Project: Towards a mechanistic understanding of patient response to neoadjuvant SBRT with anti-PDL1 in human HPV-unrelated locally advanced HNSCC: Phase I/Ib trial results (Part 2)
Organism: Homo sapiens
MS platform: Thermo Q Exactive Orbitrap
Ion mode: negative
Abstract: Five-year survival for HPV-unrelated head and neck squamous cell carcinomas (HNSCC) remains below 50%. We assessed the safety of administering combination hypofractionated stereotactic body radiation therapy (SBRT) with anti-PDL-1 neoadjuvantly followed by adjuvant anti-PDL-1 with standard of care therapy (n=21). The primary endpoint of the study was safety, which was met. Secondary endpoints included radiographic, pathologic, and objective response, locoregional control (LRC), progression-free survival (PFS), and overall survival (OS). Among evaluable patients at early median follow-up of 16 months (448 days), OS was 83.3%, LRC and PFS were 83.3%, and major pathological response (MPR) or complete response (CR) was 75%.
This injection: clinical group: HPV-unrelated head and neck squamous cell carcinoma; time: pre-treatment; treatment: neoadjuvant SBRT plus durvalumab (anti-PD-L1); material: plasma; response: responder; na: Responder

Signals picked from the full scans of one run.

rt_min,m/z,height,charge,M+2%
1.75,221.094,1.7e5,-,-
1.75,257.139,1.6e5,1,-
1.75,146.960,1.4e5,-,-
1.75,528.263,1.3e5,-,-
1.75,164.926,9.0e4,-,-
1.75,258.171,7.0e4,-,-
1.75,261.134,6.3e4,-,-
1.75,153.091,6.3e4,-,-
1.75,145.086,6.0e4,-,-
1.75,197.081,4.2e4,-,-
1.75,309.101,4.1e4,-,-
1.75,160.953,3.3e4,-,-
1.75,283.119,3.0e4,-,-
1.75,146.938,2.7e4,-,-
1.75,166.923,2.5e4,-,-
1.75,190.928,2.5e4,-,-
1.75,218.959,2.5e4,-,-
1.75,217.144,2.2e4,-,-
1.75,181.086,1.9e4,-,-
1.75,178.948,1.9e4,-,-
1.75,178.942,1.8e4,-,-
1.75,227.041,1.8e4,-,-
1.75,299.150,1.8e4,-,-
1.75,147.920,1.5e4,-,-
1.76,192.082,1.0e5,-,-
1.76,200.129,8.4e4,-,-
1.76,941.137,6.1e4,-,-
1.76,165.055,2.8e4,-,-
1.76,236.971,2.7e4,-,-
1.76,155.107,2.6e4,-,-
1.76,204.943,1.9e4,-,-
1.76,232.975,1.7e4,-,-
1.76,194.923,1.7e4,-,-
1.76,222.955,1.4e4,-,-
1.77,158.977,1.6e5,1,-
1.77,512.269,1.5e5,1,-
1.77,331.176,1.5e5,-,-
1.77,259.155,1.5e5,-,-
1.77,328.162,1.3e5,-,-
1.77,245.049,1.1e5,-,-
1.77,172.993,9.4e4,-,-
1.77,271.155,8.7e4,-,-
1.77,234.975,7.9e4,-,-
1.77,149.936,5.4e4,-,-
1.77,177.967,5.3e4,-,-
1.77,235.973,5.0e4,-,-
1.77,199.090,4.6e4,-,-
1.77,221.958,4.6e4,-,-
1.77,160.938,4.6e4,-,-
1.77,192.928,4.1e4,-,-
1.77,163.951,3.7e4,-,-
1.77,148.039,2.9e4,-,-
1.77,207.941,2.7e4,-,-
1.77,241.057,2.5e4,-,-
1.77,148.918,1.9e4,-,-
1.77,225.007,1.9e4,-,-
1.77,162.933,1.9e4,-,-
1.78,413.200,1.5e5,-,-
1.78,193.090,1.1e5,-,-
1.78,627.375,7.4e4,1,-
1.78,199.097,6.3e4,-,-
1.78,231.123,5.8e4,-,-
1.78,193.926,4.8e4,-,-
1.78,269.140,3.3e4,-,-
1.78,90.932,3.0e4,-,-
1.78,239.128,2.6e4,-,-
1.78,446.291,1.8e4,-,-
1.78,91.930,1.7e4,-,-
1.78,161.063,1.5e4,-,-
1.78,287.063,1.5e4,-,-
1.78,443.156,9.7e4,-,-
1.78,312.176,7.3e4,-,-
1.78,255.115,6.9e4,-,-
1.78,183.102,6.7e4,-,-
1.78,179.070,5.8e4,-,-
1.78,175.079,5.1e4,-,-
1.78,567.318,4.8e4,-,-
1.78,195.065,4.5e4,-,-
1.78,146.922,4.5e4,-,-
1.78,465.249,3.8e4,-,-
1.78,222.113,3.8e4,-,-
1.78,321.147,3.2e4,-,-
1.78,93.000,2.9e4,-,-
1.78,151.075,2.7e4,-,-
1.78,237.076,2.5e4,-,-
1.78,139.075,2.5e4,-,-
1.78,331.130,2.4e4,-,-
1.78,313.120,2.3e4,-,-
1.78,313.166,2.1e4,-,-
1.78,99.044,2.0e4,-,-
1.78,127.112,1.9e4,-,-
1.78,181.123,1.7e4,-,-
1.78,208.939,1.6e4,-,-
1.78,180.972,1.5e4,-,-
1.79,201.113,1.6e5,-,-
1.79,141.091,8.5e4,-,-
1.79,381.155,5.0e4,-,-
1.79,342.998,1.2e4,-,-
1.80,248.080,1.5e5,2,-
1.80,307.053,2.1e4,-,-
